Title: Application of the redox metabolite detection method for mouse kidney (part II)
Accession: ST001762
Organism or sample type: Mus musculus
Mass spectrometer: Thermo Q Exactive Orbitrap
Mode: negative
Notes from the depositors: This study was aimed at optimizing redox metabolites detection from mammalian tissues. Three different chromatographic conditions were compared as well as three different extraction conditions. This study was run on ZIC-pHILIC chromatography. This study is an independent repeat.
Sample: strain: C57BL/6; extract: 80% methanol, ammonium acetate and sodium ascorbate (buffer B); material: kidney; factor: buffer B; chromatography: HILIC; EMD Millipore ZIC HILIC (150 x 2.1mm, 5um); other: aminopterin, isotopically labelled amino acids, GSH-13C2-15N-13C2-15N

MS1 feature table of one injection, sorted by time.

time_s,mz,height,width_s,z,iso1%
403,222.098,7.4e4,9,-,-
403,166.957,7.0e4,28,-,-
403,250.922,5.8e4,25,-,-
403,318.965,5.2e4,10,-,-
403,185.043,5.1e4,6,-,-
403,107.050,4.7e4,57,-,-
405,187.098,2.0e5,21,-,-
405,364.982,1.9e5,21,-,-
405,153.030,8.2e4,13,-,-
405,252.993,6.6e4,18,-,-
405,92.022,6.2e4,24,-,-
405,94.984,5.0e4,6,-,-
405,235.008,4.9e4,8,-,-
405,88.988,4.8e4,40,-,-
406,325.042,2.2e5,15,1,12
406,214.022,1.8e5,25,-,-
406,303.060,1.6e5,16,1,12
406,113.061,7.4e4,34,-,-
406,131.071,5.1e4,31,-,-
406,265.044,4.8e4,4,-,-
406,358.881,4.7e4,20,-,-
408,213.001,1.9e5,19,-,-
408,150.042,8.2e4,12,-,-
408,239.959,6.2e4,25,-,-
408,125.900,5.9e4,12,-,-
408,193.123,5.2e4,21,-,-
408,206.047,5.1e4,31,-,-
409,298.914,1.5e5,81,-,-
409,248.924,8.8e4,16,-,-
409,371.066,5.2e4,9,-,-
411,151.020,1.1e5,15,-,-
411,366.980,9.3e4,18,-,-
411,169.087,7.5e4,81,-,-
411,94.977,6.5e4,6,-,-
411,146.082,6.1e4,24,-,-
412,220.936,9.2e4,27,-,-
412,153.030,8.6e4,13,-,-
412,108.020,7.9e4,24,-,-
412,170.028,7.3e4,37,-,-
412,260.929,5.2e4,22,-,-
414,171.103,3.3e5,27,1,13
414,174.978,1.9e5,21,-,-
414,107.934,1.2e5,131,-,-
414,320.896,1.2e5,78,-,-
414,151.033,8.5e4,9,-,-
414,280.942,7.7e4,18,-,-
414,116.929,6.4e4,28,-,-
414,257.925,5.7e4,13,-,-
414,246.930,5.3e4,12,-,-
415,305.029,8.9e4,13,-,-
417,160.025,8.0e4,21,-,-
417,122.033,6.3e4,96,-,-
417,187.061,5.5e4,60,-,-
417,141.056,4.8e4,43,-,-
418,214.970,9.2e4,13,-,-
418,233.078,7.3e4,16,-,-
418,345.023,6.6e4,16,-,-
418,134.973,6.0e4,46,-,-
418,72.970,5.3e4,52,-,-
420,173.957,1.5e5,52,-,-
420,173.057,9.5e4,16,-,-
420,102.056,8.9e4,149,-,-
420,184.968,8.6e4,57,-,-
420,290.052,6.3e4,16,-,-
420,326.961,5.9e4,10,-,-
420,206.047,5.5e4,18,-,-
420,143.046,5.1e4,16,-,-
421,96.977,3.2e5,34,-,-
421,168.078,1.9e5,16,-,-
421,285.998,1.1e5,15,-,-
421,174.955,1.1e5,76,-,-
421,283.078,9.0e4,27,-,-
421,240.871,5.1e4,33,-,-
422,302.161,6.1e4,15,-,-
423,175.072,1.3e5,19,-,-
423,285.073,7.3e4,21,-,-
424,122.085,3.1e5,18,-,-
424,276.932,9.9e4,84,-,-
424,244.906,9.8e4,78,-,-
424,162.960,9.7e4,78,-,-
426,145.014,2.2e5,4,-,-
426,159.066,6.2e4,60,-,-
426,94.977,5.9e4,13,-,-
426,313.931,5.9e4,16,-,-
426,257.053,5.1e4,6,-,-
426,328.925,5.1e4,45,-,-
426,74.991,4.8e4,52,-,-
427,232.925,1.4e5,58,-,-
427,170.997,6.7e4,25,-,-
427,329.063,5.6e4,18,-,-
429,235.954,1.1e5,33,-,-
429,254.698,1.0e5,11,-,-
429,177.040,8.5e4,27,-,-
429,117.075,8.0e4,16,-,-
430,242.080,1.7e5,15,-,-
430,336.899,7.8e4,21,1,31
432,122.968,4.2e5,76,-,-
432,215.092,8.0e4,33,-,-
432,349.151,7.4e4,15,1,22
432,304.067,6.6e4,19,-,-
433,188.939,3.7e5,81,-,-
433,228.932,3.2e5,76,-,-
433,217.035,3.0e5,19,-,-
433,204.913,1.6e5,82,-,-
433,116.928,1.1e5,4,-,-
433,138.942,9.9e4,88,-,-
433,300.040,9.0e4,48,-,-
433,455.098,7.7e4,14,-,-
433,232.966,6.6e4,3,-,-
433,262.907,6.0e4,6,-,-
433,125.900,5.8e4,22,-,-
433,238.870,5.3e4,4,-,-
433,189.077,4.9e4,16,-,-
435,206.950,1.7e5,84,-,-
435,277.057,1.5e5,27,-,-
435,279.036,1.4e5,7,-,-
435,828.118,7.3e4,15,-,-
435,163.025,5.2e4,10,-,-
435,209.993,4.9e4,16,-,-
436,437.087,1.3e5,16,1,23
436,331.050,1.1e5,25,-,-
436,382.959,5.6e4,9,-,-
436,305.980,1.4e5,13,1,24
436,149.046,6.2e4,21,-,-
436,263.041,5.3e4,13,-,-
436,234.158,5.1e4,4,-,-
436,206.031,4.8e4,12,-,-
437,285.974,1.1e5,15,-,-
438,286.970,4.0e5,19,-,-
438,297.047,3.5e5,25,-,-
438,107.024,1.9e5,19,-,-
438,806.136,1.1e5,21,-,-
438,240.015,9.1e4,15,-,-
438,310.878,8.3e4,7,-,-
438,287.970,5.3e4,12,-,-
439,207.997,2.8e5,16,-,-
439,303.985,2.8e5,18,-,-
439,105.023,1.4e5,13,-,-
439,326.110,1.2e5,22,-,-
439,330.979,6.4e4,10,-,-
439,112.999,6.1e4,33,-,-
439,143.035,5.2e4,28,-,-
439,201.113,5.1e4,27,-,-
440,392.150,4.4e5,15,1,17
441,278.985,4.1e5,22,-,-
441,253.002,1.8e5,13,-,-
441,179.056,1.2e5,18,-,-
441,189.997,1.2e5,19,-,-
441,105.025,7.6e4,6,-,-
441,356.962,7.0e4,20,1,32
441,352.089,6.9e4,36,-,-
441,204.030,6.1e4,18,-,-
441,414.132,5.5e4,11,-,-
441,280.903,5.2e4,7,-,-
441,209.030,5.0e4,24,-,-
441,164.986,4.8e4,6,-,-
442,157.087,1.5e5,115,-,-
442,195.571,1.0e5,13,-,-
442,207.139,5.4e4,45,-,-
442,406.903,4.9e4,24,-,-
444,96.977,2.6e5,19,-,-
444,233.030,2.1e5,19,1,10
444,140.978,2.0e5,96,-,-
444,88.040,1.6e5,19,-,-
444,131.046,1.3e5,15,-,-
444,306.978,8.2e4,15,-,-
444,213.143,5.8e4,24,-,-
445,302.136,1.2e5,17,1,14
445,265.074,1.2e5,11,-,-
445,140.966,7.1e4,58,-,-
445,245.030,6.8e4,7,-,-
445,206.031,5.3e4,15,-,-
445,72.970,4.7e4,30,-,-
447,292.544,6.0e4,9,-,-
447,346.056,5.7e4,19,-,-
448,120.070,2.2e5,19,-,-
448,586.097,8.2e4,15,1,26
448,127.040,7.2e4,37,-,-
448,180.958,5.6e4,57,-,-
448,308.013,5.5e4,15,-,-
449,245.078,1.3e5,18,1,5
450,151.061,4.2e5,16,-,-
450,283.068,2.9e5,15,-,-
450,202.049,1.4e5,16,-,-
450,142.015,9.5e4,18,-,-
450,242.041,7.5e4,16,-,-
450,74.994,7.0e4,97,-,-
450,114.020,5.4e4,33,-,-
451,154.947,2.3e5,57,-,-
451,185.082,1.1e5,39,-,-
451,169.850,8.9e4,12,-,-
451,334.896,8.6e4,12,-,-
451,167.852,6.3e4,12,-,-
451,187.098,5.9e4,33,-,-
451,127.004,5.7e4,22,-,-
453,294.904,9.4e4,76,-,-
453,283.078,6.0e4,24,-,-
453,222.765,5.9e4,13,-,-
453,94.984,5.5e4,16,-,-
453,223.134,5.1e4,4,-,-
